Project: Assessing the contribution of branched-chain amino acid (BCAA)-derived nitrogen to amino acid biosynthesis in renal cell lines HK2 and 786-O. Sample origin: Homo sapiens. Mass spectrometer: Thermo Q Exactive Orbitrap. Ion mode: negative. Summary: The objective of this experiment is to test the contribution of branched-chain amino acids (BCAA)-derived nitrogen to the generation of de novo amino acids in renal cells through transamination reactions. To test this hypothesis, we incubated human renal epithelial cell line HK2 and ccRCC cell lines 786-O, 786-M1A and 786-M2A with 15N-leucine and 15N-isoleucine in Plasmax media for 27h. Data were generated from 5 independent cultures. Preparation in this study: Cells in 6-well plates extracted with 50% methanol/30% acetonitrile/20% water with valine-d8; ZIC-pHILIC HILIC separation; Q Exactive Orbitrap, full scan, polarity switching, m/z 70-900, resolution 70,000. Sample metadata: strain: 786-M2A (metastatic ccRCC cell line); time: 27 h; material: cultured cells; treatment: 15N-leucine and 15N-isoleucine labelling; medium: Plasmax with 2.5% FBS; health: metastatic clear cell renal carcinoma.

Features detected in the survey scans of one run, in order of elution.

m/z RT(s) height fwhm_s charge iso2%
136.051 569 6.9e4 10 - -
359.072 569 6.4e4 23 - -
166.022 569 6.3e4 19 - -
170.054 569 6.1e4 14 - -
134.894 569 5.3e4 9 - -
121.029 571 7.6e5 9 - -
155.059 571 4.4e5 24 - -
92.021 571 2.0e5 335 - -
186.019 571 1.3e5 14 - -
154.053 571 1.0e5 16 - -
96.020 571 6.5e4 9 - -
311.098 571 6.2e4 7 - -
176.043 572 4.3e5 34 1 -
112.051 572 3.1e5 36 - -
93.046 572 2.8e5 17 - -
162.077 572 1.7e5 15 - -
409.146 572 1.2e5 16 - -
442.167 572 7.7e4 10 - -
330.023 572 6.3e4 12 - -
241.091 572 5.1e4 14 - -
644.267 573 2.3e5 12 - -
198.025 573 2.2e5 19 - -
324.057 573 2.0e5 16 - -
107.050 573 1.4e5 204 - -
471.147 573 1.2e5 14 - -
514.200 573 1.1e5 10 - -
310.101 573 6.6e4 23 - -
239.129 573 6.0e4 40 - -
493.128 573 5.2e4 21 - -
230.019 574 5.7e5 16 1 -
289.116 574 5.7e5 15 1 -
331.113 574 5.6e5 23 1 -
84.009 574 5.4e5 35 - -
110.072 574 3.9e5 23 - -
147.029 574 3.3e5 91 - -
108.012 574 3.3e5 5 - -
360.069 574 2.3e5 20 - -
254.988 574 2.0e5 21 - -
207.003 574 1.9e5 20 - -
125.001 574 1.9e5 18 - -
171.014 574 1.6e5 13 - -
292.072 574 1.5e5 18 - -
253.958 574 1.3e5 25 - -
262.144 574 1.2e5 67 - -
219.186 574 9.8e4 55 - -
318.150 574 8.7e4 16 - -
171.028 574 8.6e4 12 - -
136.051 574 8.0e4 7 - -
294.069 574 7.0e4 7 - -
352.083 574 6.8e4 9 - -
99.009 574 6.3e4 7 - -
229.082 574 5.6e4 11 - -
199.026 574 5.4e4 20 - -
193.991 574 5.4e4 20 - -
191.128 574 5.3e4 9 - -
242.079 576 5.6e5 18 - -
300.085 576 3.1e5 16 1 -
213.016 576 2.7e5 15 - -
137.035 576 2.4e5 28 - -
402.077 576 2.4e5 16 1 -
309.131 576 2.3e5 21 - -
181.027 576 2.3e5 16 - -
194.868 576 2.3e5 20 - -
282.091 576 1.9e5 16 - -
78.958 576 1.8e5 16 - -
251.960 576 1.5e5 28 - -
258.038 576 1.4e5 15 - -
244.118 576 1.2e5 29 - -
240.143 576 1.2e5 164 - -
295.102 576 1.1e5 21 - -
303.095 576 1.0e5 19 - -
442.124 576 9.1e4 15 - -
79.526 576 9.1e4 16 - -
94.983 576 8.3e4 25 - -
133.087 576 7.9e4 67 - -
557.186 576 7.1e4 9 - -
666.248 576 7.0e4 15 - -
545.221 576 5.6e4 11 - -
156.990 576 5.3e4 12 - -
281.095 576 5.3e4 19 - -
153.047 576 5.2e4 14 - -
169.098 577 7.5e5 29 1 -
428.108 577 7.3e5 12 1 -
575.198 577 3.9e5 13 1 -
513.197 577 3.8e5 13 - -
411.164 577 2.9e5 18 1 -
154.041 577 1.2e5 17 - -
94.993 577 1.1e5 15 - -
207.102 577 1.1e5 199 - -
154.073 577 6.5e4 24 - -
316.116 578 3.4e5 16 - -
219.003 578 2.3e5 19 - -
78.959 578 2.0e5 15 - -
154.043 578 1.4e5 16 - -
167.011 578 1.2e5 19 - -
154.081 578 1.1e5 18 - -
236.978 578 1.1e5 15 - -
226.963 578 9.9e4 16 - -
299.100 578 9.8e4 16 - -
143.556 578 8.2e4 11 - -
450.090 578 7.3e4 13 - -
242.043 578 6.6e4 14 - -
187.097 578 6.5e4 28 - -
728.248 578 6.3e4 11 - -
156.069 578 5.5e4 19 - -
340.077 579 3.7e5 19 1 -
154.056 579 2.7e5 13 - -
381.109 579 2.5e5 20 - -
597.180 579 2.0e5 16 - -
354.072 579 8.9e4 14 - -
227.128 579 6.6e4 10 - -
286.067 579 5.0e4 9 - -
121.029 581 8.2e5 27 - -
152.995 581 3.4e5 24 - -
288.075 581 2.9e5 14 - -
107.934 581 2.8e5 87 - -
193.035 581 2.2e5 29 - -
114.936 581 2.0e5 6 - -
228.064 581 1.2e5 14 - -
423.156 581 1.1e5 18 - -
214.970 581 9.9e4 25 - -
136.051 581 8.7e4 8 - -
110.024 581 8.6e4 62 - -
681.162 581 7.3e4 15 - -
226.108 581 6.0e4 29 - -
659.179 581 5.5e4 14 - -
173.081 581 5.0e4 11 - -
105.936 582 5.0e5 9 - -
261.063 582 2.5e5 13 - -
365.114 582 1.6e5 11 - -
282.976 582 1.2e5 10 - -
96.985 582 9.7e4 79 - -
343.063 582 7.0e4 26 - -
424.059 582 6.6e4 13 - -
110.008 582 5.9e4 13 - -
125.006 582 5.5e4 10 - -
285.063 583 4.4e5 14 - -
187.061 583 8.0e4 78 - -
362.059 583 5.5e4 20 - -
276.970 583 5.5e4 14 - -
281.977 584 8.7e5 11 - -
159.066 584 1.3e5 112 - -
171.847 584 9.6e4 33 - -
239.014 584 9.6e4 9 - -
283.973 584 8.3e4 13 - -
420.117 584 8.0e4 10 - -
232.980 584 7.9e4 20 - -
148.005 584 6.9e4 17 - -
255.008 584 6.4e4 13 - -
406.004 584 6.4e4 10 - -
428.214 584 5.6e4 12 - -
103.999 586 5.3e5 20 - -
95.980 586 5.2e5 86 - -
239.039 586 3.7e5 34 - -
76.970 586 3.5e5 8 - -
359.954 586 1.4e5 10 - -
446.041 586 9.4e4 13 - -
169.065 586 8.5e4 58 - -
199.097 586 5.0e4 40 - -
195.050 587 8.5e5 38 1 -
116.928 589 7.2e5 8 - -
90.971 589 7.0e5 20 - -
215.032 589 2.8e5 11 1 30
287.052 589 1.3e5 8 - -
208.984 589 1.2e5 15 - -
132.923 589 5.9e4 45 - -
94.992 591 9.3e4 8 - -
102.056 592 4.3e5 59 - -
146.965 592 3.5e5 8 - -
286.911 592 2.7e5 14 - -
334.895 592 9.0e4 13 - -
219.166 592 8.2e4 40 - -
166.040 592 6.2e4 26 - -
287.911 592 5.2e4 25 - -
116.928 593 7.8e5 5 - -
129.092 593 6.3e5 18 - -
228.931 593 2.3e5 13 - -
288.908 593 1.2e5 13 - -
374.093 593 6.2e4 14 - -
194.939 593 5.2e4 14 - -
172.949 593 5.2e4 16 - -
239.129 593 5.2e4 47 - -
122.967 595 1.4e5 50 - -
294.903 595 9.0e4 13 - -
90.971 596 8.0e5 14 - -
132.867 596 7.0e5 30 - -
208.934 596 6.7e5 14 - -
210.931 596 2.7e5 19 - -
275.053 596 1.3e5 13 - -
94.993 596 1.1e5 15 - -
96.969 597 7.0e5 33 - -
145.053 597 8.8e4 15 - -
277.050 597 5.7e4 9 - -
114.901 597 5.6e4 42 - -
116.928 598 6.9e5 9 - -
128.035 598 6.6e5 6 - -
84.009 598 4.9e5 11 - -
302.072 598 1.0e5 19 - -
145.055 600 2.3e5 6 - -
78.919 600 1.6e5 42 - -
